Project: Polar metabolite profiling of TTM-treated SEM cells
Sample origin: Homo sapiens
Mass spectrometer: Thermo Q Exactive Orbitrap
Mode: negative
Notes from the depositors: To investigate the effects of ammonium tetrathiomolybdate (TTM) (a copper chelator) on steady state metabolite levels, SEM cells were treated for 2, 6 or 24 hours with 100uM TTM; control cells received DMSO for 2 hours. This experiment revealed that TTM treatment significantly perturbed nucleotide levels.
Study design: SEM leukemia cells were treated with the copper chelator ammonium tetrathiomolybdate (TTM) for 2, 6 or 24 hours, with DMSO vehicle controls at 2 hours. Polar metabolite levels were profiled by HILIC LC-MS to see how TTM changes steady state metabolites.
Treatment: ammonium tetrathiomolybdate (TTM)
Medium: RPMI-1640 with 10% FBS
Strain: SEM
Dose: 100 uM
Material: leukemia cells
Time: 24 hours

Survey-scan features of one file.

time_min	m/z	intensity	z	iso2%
10.96	402.994	3.7e5	-	-
10.96	100.040	3.2e5	-	-
10.96	469.045	3.1e5	-	-
10.96	235.170	2.0e5	-	-
10.98	434.061	6.3e5	-	-
10.98	438.981	5.2e5	-	-
10.98	105.757	4.7e5	-	-
10.98	328.030	3.1e5	-	-
10.98	175.036	2.7e5	-	-
10.98	361.041	2.7e5	-	-
10.98	346.077	2.2e5	-	-
11.00	458.999	8.5e5	-	-
11.00	310.988	6.4e5	-	-
11.00	266.051	5.8e5	-	-
11.00	135.040	5.5e5	-	-
11.00	308.062	4.4e5	-	-
11.00	439.052	4.4e5	-	-
11.00	362.072	3.7e5	-	-
11.00	222.061	3.7e5	-	-
11.00	156.030	3.7e5	-	-
11.00	449.037	3.0e5	-	-
11.00	228.014	2.8e5	-	-
11.00	178.035	2.8e5	-	-
11.00	243.062	2.7e5	-	-
11.00	313.019	2.3e5	-	-
11.02	229.035	1.3e6	-	-
11.02	426.030	1.1e6	-	-
11.02	491.048	5.3e5	-	-
11.02	266.059	3.3e5	-	-
11.02	260.992	3.2e5	-	-
11.02	200.997	2.2e5	-	-
11.02	463.070	2.1e5	-	-
11.04	435.058	2.3e6	1	-
11.04	437.037	2.2e6	-	-
11.04	392.027	1.8e6	-	-
11.04	395.027	1.7e6	-	-
11.04	422.992	1.3e6	-	-
11.04	458.902	1.3e6	-	-
11.04	495.043	9.1e5	-	-
11.04	157.011	7.3e5	-	-
11.04	479.047	7.2e5	-	-
11.04	391.031	7.0e5	-	-
11.04	132.030	6.7e5	-	-
11.04	460.899	6.6e5	-	-
11.04	436.040	5.8e5	-	-
11.04	521.057	5.3e5	-	-
11.04	222.033	4.6e5	-	-
11.04	362.051	4.5e5	-	-
11.04	525.052	3.7e5	-	-
11.04	453.087	3.6e5	-	-
11.04	449.093	3.2e5	-	-
11.04	477.032	3.1e5	-	-
11.04	444.059	3.1e5	-	-
11.04	509.057	2.9e5	-	-
11.04	325.020	2.9e5	-	-
11.04	231.062	2.7e5	-	-
11.04	306.082	2.6e5	-	-
11.04	271.009	2.5e5	-	-
11.04	355.088	2.5e5	-	-
11.04	444.077	2.3e5	-	-
11.04	364.088	2.3e5	-	-
11.04	384.056	2.2e5	-	-
11.04	305.061	2.1e5	-	-
11.04	287.051	2.0e5	-	-
11.06	228.996	1.2e6	-	-
11.06	467.047	8.3e5	-	-
11.06	291.083	4.9e5	-	-
11.06	551.067	4.2e5	-	-
11.06	105.015	3.8e5	-	-
11.06	109.029	2.9e5	-	-
11.06	407.094	2.9e5	-	-
11.08	429.051	3.0e5	-	-
11.08	112.937	2.6e5	-	-
11.08	507.042	2.3e5	-	-
11.08	371.062	2.1e5	-	-
11.08	136.994	1.9e5	-	-
11.10	242.030	2.7e6	1	-
11.10	260.040	1.7e6	-	-
11.10	270.025	1.2e6	-	-
11.10	483.043	8.2e5	-	-
11.10	310.049	8.0e5	1	-
11.10	275.051	7.4e5	-	-
11.10	203.067	4.9e5	-	-
11.10	394.031	3.6e5	-	-
11.10	259.009	2.4e5	-	-
11.12	262.056	3.2e6	1	-
11.12	267.035	3.0e6	-	-
11.12	332.062	1.4e6	-	-
11.12	155.000	9.4e5	-	-
11.12	218.030	7.2e5	-	-
11.12	159.029	5.3e5	-	-
11.12	424.080	3.2e5	-	-
11.12	316.067	3.1e5	-	-
11.12	322.049	3.1e5	-	-
11.12	386.072	2.3e5	-	-
11.12	123.009	2.2e5	-	-
11.12	437.005	2.1e5	-	-
11.12	261.061	2.0e5	-	-
11.14	351.056	9.6e5	-	-
11.14	286.919	7.7e5	-	-
11.14	172.957	7.4e5	-	-
11.14	230.030	3.5e5	-	-
11.14	361.058	3.5e5	-	-
11.14	207.006	3.4e5	-	-
11.14	447.077	2.6e5	-	-
11.14	372.056	2.5e5	-	-
11.14	390.067	2.4e5	-	-
11.14	202.035	2.4e5	-	-
11.14	171.066	2.4e5	-	-
11.14	107.999	2.0e5	-	-
11.15	321.000	2.3e5	-	-
11.15	380.083	2.2e5	-	-
11.15	288.035	2.2e5	-	-
11.17	363.056	2.9e6	1	-
11.17	465.032	1.5e6	1	-
11.17	135.025	1.5e6	-	-
11.17	423.077	1.3e6	-	-
11.17	189.004	3.5e5	-	-
11.17	268.038	3.4e5	-	-
11.17	267.014	3.3e5	-	-
11.17	189.040	2.9e5	-	-
11.17	252.044	2.8e5	-	-
11.17	118.004	2.3e5	-	-
11.19	261.948	1.5e6	-	-
11.19	329.051	1.3e6	1	-
11.19	299.040	9.0e5	-	-
11.19	177.040	8.9e5	-	-
11.19	464.035	4.2e5	-	-
11.19	557.080	3.4e5	-	-
11.19	438.040	3.1e5	-	-
11.19	419.082	2.4e5	-	-
11.19	439.072	2.1e5	-	-
11.19	311.041	2.0e5	-	-
11.21	72.993	2.7e6	-	-
11.21	366.067	8.8e5	-	-
11.21	118.992	6.7e5	-	-
11.21	385.098	3.9e5	-	-
11.21	137.024	2.8e5	-	-
11.21	157.050	2.4e5	-	-
11.21	383.083	2.0e5	-	-
11.21	322.980	1.9e5	-	-
11.25	293.031	1.8e6	-	-
11.25	303.999	1.7e6	-	-
11.25	257.981	8.8e5	-	-
11.25	377.016	7.3e5	-	-
11.25	219.031	7.3e5	-	-
11.25	319.011	7.0e5	-	-
11.25	101.005	6.4e5	-	-
11.25	152.988	5.8e5	-	-
11.25	259.984	4.6e5	-	-
11.25	292.037	3.8e5	-	-
11.25	214.035	2.4e5	-	-
11.25	363.037	2.1e5	-	-
11.27	206.030	2.0e6	-	-
11.27	134.045	1.3e6	-	-
11.27	162.040	2.2e5	-	-
11.27	571.075	2.1e5	-	-
11.29	368.976	1.9e6	1	-
11.29	239.003	5.6e5	-	-
11.29	360.056	5.5e5	-	-
11.29	391.032	5.2e5	-	-
11.29	375.037	4.5e5	-	-
11.29	304.011	4.1e5	-	-
11.29	303.083	3.0e5	-	-
11.29	239.040	2.9e5	-	-
11.29	139.023	2.6e5	-	-
11.29	127.040	2.2e5	-	-
11.31	262.024	2.0e6	-	-
11.31	101.005	1.8e6	-	-
11.31	202.004	1.6e6	-	-
11.31	192.981	1.2e6	-	-
11.31	144.994	1.0e6	-	-
11.31	158.014	8.4e5	-	-
11.31	446.953	6.5e5	-	-
11.31	264.024	6.1e5	-	-
11.31	396.970	5.1e5	-	-
11.31	236.970	4.7e5	-	-
11.31	333.026	4.4e5	-	-
11.31	150.012	4.4e5	-	-
11.31	262.949	4.2e5	-	-
11.31	73.996	4.1e5	-	-
11.31	100.008	4.0e5	-	-
11.31	350.965	3.8e5	-	-
11.31	433.042	3.4e5	-	-
11.31	364.020	3.1e5	-	-
11.31	116.035	3.0e5	-	-
11.31	282.957	2.8e5	-	-
11.31	389.072	2.7e5	-	-
11.31	237.004	2.5e5	-	-
11.31	201.992	2.5e5	-	-
11.31	469.063	2.3e5	-	-
11.31	184.985	2.1e5	-	-
11.33	118.993	2.1e6	-	-
11.33	119.002	1.9e6	-	-
11.33	270.958	2.7e5	-	-
11.35	247.001	4.1e5	-	-
11.35	119.007	3.3e5	-	-
11.35	360.934	3.0e5	-	-
11.35	282.964	2.5e5	-	-
11.37	365.016	1.0e6	-	-
11.37	260.986	8.2e5	-	-
11.37	140.980	7.8e5	-	-
11.37	359.938	6.9e5	-	-
11.37	119.006	5.6e5	-	-
11.37	281.964	3.6e5	-	-
11.37	314.948	2.3e5	-	-
11.37	260.992	2.0e5	-	-
11.39	335.073	2.3e6	1	-
11.39	118.995	2.1e6	-	-
11.39	144.995	7.3e5	-	-
11.39	349.002	5.8e5	-	-
11.39	74.001	4.4e5	-	-
11.39	364.032	2.9e5	-	-
11.39	144.030	2.6e5	-	-
11.39	404.083	2.5e5	-	-
11.39	247.026	2.3e5	-	-
11.39	187.097	2.1e5	-	-
11.39	246.061	2.1e5	-	-
11.41	290.019	1.1e6	-	-
11.41	403.032	2.7e5	-	-
11.41	229.976	2.5e5	-	-
11.41	346.049	2.4e5	-	-
11.41	100.040	2.1e5	-	-
11.41	199.991	2.1e5	-	-
11.43	300.036	1.0e6	-	-
11.43	362.992	1.0e6	-	-
11.43	109.040	4.1e5	-	-
11.43	359.073	4.0e5	-	-
11.45	334.046	2.2e6	-	-
11.45	258.025	4.1e5	-	-
11.45	411.078	3.0e5	-	-
11.45	495.042	2.5e5	-	-
11.45	316.011	2.2e5	-	-
11.45	136.994	2.2e5	-	-
11.45	244.046	2.0e5	-	-
11.47	116.983	1.5e6	-	-
11.47	292.067	6.2e5	-	-
11.47	344.008	4.6e5	-	-
11.47	284.041	2.4e5	-	-
11.47	216.051	2.3e5	-	-
11.47	267.014	1.9e5	-	-
11.48	345.046	1.8e6	-	-
11.48	201.004	1.6e6	-	-
11.48	343.030	7.9e5	-	-
11.48	212.020	7.1e5	-	-
11.48	252.998	5.2e5	-	-
11.48	135.035	4.8e5	-	-
11.48	259.022	3.8e5	-	-
11.48	261.061	3.0e5	-	-
11.48	344.062	2.9e5	-	-
11.48	286.056	2.3e5	-	-
11.48	123.902	2.0e5	-	-
11.48	108.004	1.9e5	-	-
11.50	450.088	3.3e5	-	-
11.50	440.997	2.7e5	-	-
11.50	126.019	2.7e5	-	-
11.50	351.018	2.6e5	-	-
11.50	326.051	2.1e5	-	-
11.50	124.040	2.0e5	-	-
11.52	267.035	1.9e6	1	-
11.52	424.041	1.7e6	-	-
11.52	439.033	6.1e5	-	-
11.52	406.030	2.6e5	-	-
11.52	169.014	2.5e5	-	-
11.52	146.024	2.4e5	-	-
11.52	448.969	2.3e5	-	-
11.52	477.068	2.2e5	-	-
11.52	402.067	2.0e5	-	-
11.54	395.027	2.3e6	1	-
11.54	381.048	1.3e6	-	-
11.54	426.057	1.0e6	-	-
11.54	168.981	9.8e5	-	-
11.54	407.027	9.4e5	-	-
11.54	353.052	7.3e5	-	-
11.54	352.981	5.1e5	-	-
11.54	394.031	5.0e5	-	-
11.54	497.058	4.2e5	-	-
11.54	465.068	3.4e5	-	-
11.54	307.030	3.3e5	-	-
11.54	380.052	2.9e5	-	-
11.54	237.999	2.8e5	-	-
11.54	366.036	2.4e5	-	-
11.54	275.021	2.2e5	-	-
11.54	311.052	2.2e5	-	-
11.54	420.077	2.0e5	-	-
11.54	409.042	1.9e5	-	-
11.56	303.999	2.4e6	-	-
11.56	348.057	5.0e5	-	-
11.56	417.051	3.2e5	-	-
11.56	183.004	3.1e5	-	-
11.56	313.019	2.6e5	-	-
11.56	371.083	2.4e5	-	-
11.58	147.030	3.4e6	1	-
11.58	134.975	7.0e5	-	-
11.58	426.021	3.0e5	-	-
11.58	247.007	2.7e5	-	-
11.58	185.020	2.4e5	-	-
11.58	248.973	2.1e5	-	-
11.60	100.988	1.5e6	-	-
11.60	441.049	1.1e6	-	-
11.60	323.006	5.4e5	-	-
11.60	411.039	3.2e5	-	-
11.60	227.201	2.8e5	-	-
11.60	158.009	2.7e5	-	-
11.60	129.968	2.6e5	-	-
11.60	222.972	2.1e5	-	-
11.62	328.927	3.1e6	1	8
11.62	128.968	1.4e6	-	-
11.62	418.958	1.4e6	-	-
11.62	87.009	1.3e6	-	-
11.62	178.983	1.2e6	-	-
11.62	276.072	1.0e6	-	-
11.62	150.951	5.6e5	-	-
11.62	88.965	5.0e5	-	-
11.62	206.960	5.0e5	-	-
11.62	291.949	4.5e5	-	-
11.62	416.943	4.1e5	-	-
11.62	165.033	4.1e5	-	-
11.62	308.062	3.9e5	-	-
11.62	284.937	3.6e5	-	-
11.62	439.021	3.3e5	-	-
11.62	303.072	3.2e5	-	-
11.62	88.998	2.6e5	-	-
11.62	130.965	2.6e5	-	-
11.62	162.004	2.6e5	-	-
11.62	320.958	2.5e5	-	-
11.62	413.002	2.1e5	-	-
11.62	114.019	2.0e5	-	-
11.64	250.949	3.4e6	-	-
11.64	322.971	2.7e6	1	-
11.64	397.042	2.2e6	1	-
11.64	216.979	2.0e6	-	-
11.64	226.932	1.9e6	-	-
11.64	276.004	1.8e6	-	-
11.64	235.026	1.2e6	-	-
11.64	340.981	1.0e6	-	-
11.64	200.952	9.0e5	1	22
11.64	161.026	8.8e5	-	-
11.64	167.044	8.8e5	-	-
11.64	396.046	8.3e5	-	-
11.64	89.010	8.0e5	-	-
11.64	215.983	6.4e5	-	-
11.64	410.989	5.7e5	-	-
11.64	443.013	5.5e5	-	-
11.64	338.966	5.4e5	-	-
11.64	364.051	4.5e5	-	-
11.64	392.976	4.4e5	-	-
11.64	144.945	4.3e5	-	-
11.64	173.026	3.6e5	-	-
11.64	186.964	3.1e5	-	-
11.64	160.030	3.0e5	-	-
11.64	212.952	2.8e5	-	-
11.64	140.035	2.2e5	-	-
11.64	424.053	2.2e5	-	-
11.66	221.938	3.1e6	-	-
11.66	300.913	2.4e6	-	-
11.66	154.947	1.5e6	-	-
11.66	203.983	1.5e6	-	-
11.66	232.014	1.5e6	-	-
11.66	149.954	8.9e5	-	-
11.66	367.032	8.6e5	-	-
11.66	202.941	7.8e5	-	-
11.66	114.984	6.0e5	-	-
11.66	292.945	4.4e5	-	-
11.66	396.970	4.3e5	-	-
11.66	323.042	4.0e5	-	-
11.66	494.078	3.4e5	-	-
11.66	260.009	3.4e5	-	-
11.66	257.981	3.3e5	-	-
11.66	244.014	3.1e5	-	-
11.66	166.965	2.9e5	-	-
11.66	105.936	2.9e5	-	-
11.66	260.992	2.6e5	-	-
11.66	292.960	2.5e5	-	-
11.66	322.010	2.4e5	-	-
11.66	170.009	2.1e5	-	-
11.66	304.011	2.0e5	-	-
11.66	439.072	1.9e5	-	-
11.68	290.947	2.1e6	-	-
11.68	186.969	6.0e5	-	-
11.68	310.971	5.2e5	-	-
11.68	404.083	2.7e5	-	-
11.68	227.931	2.6e5	-	-
11.68	234.030	2.6e5	-	-
11.68	481.063	2.2e5	-	-
11.70	131.998	1.3e6	-	-
11.70	306.925	3.2e5	-	-
11.70	594.925	2.3e5	-	-
11.70	100.040	2.1e5	-	-
11.72	376.894	1.3e6	1	-
11.72	336.057	1.2e6	-	-
11.72	388.948	4.0e5	-	-
11.72	617.153	2.9e5	-	-
11.72	405.047	2.6e5	-	-
11.72	109.040	2.5e5	-	-
11.72	230.975	2.4e5	-	-
11.72	290.996	2.4e5	-	-
11.74	261.005	1.4e6	-	-
11.74	245.010	1.0e6	-	-
11.74	241.994	5.8e5	-	-
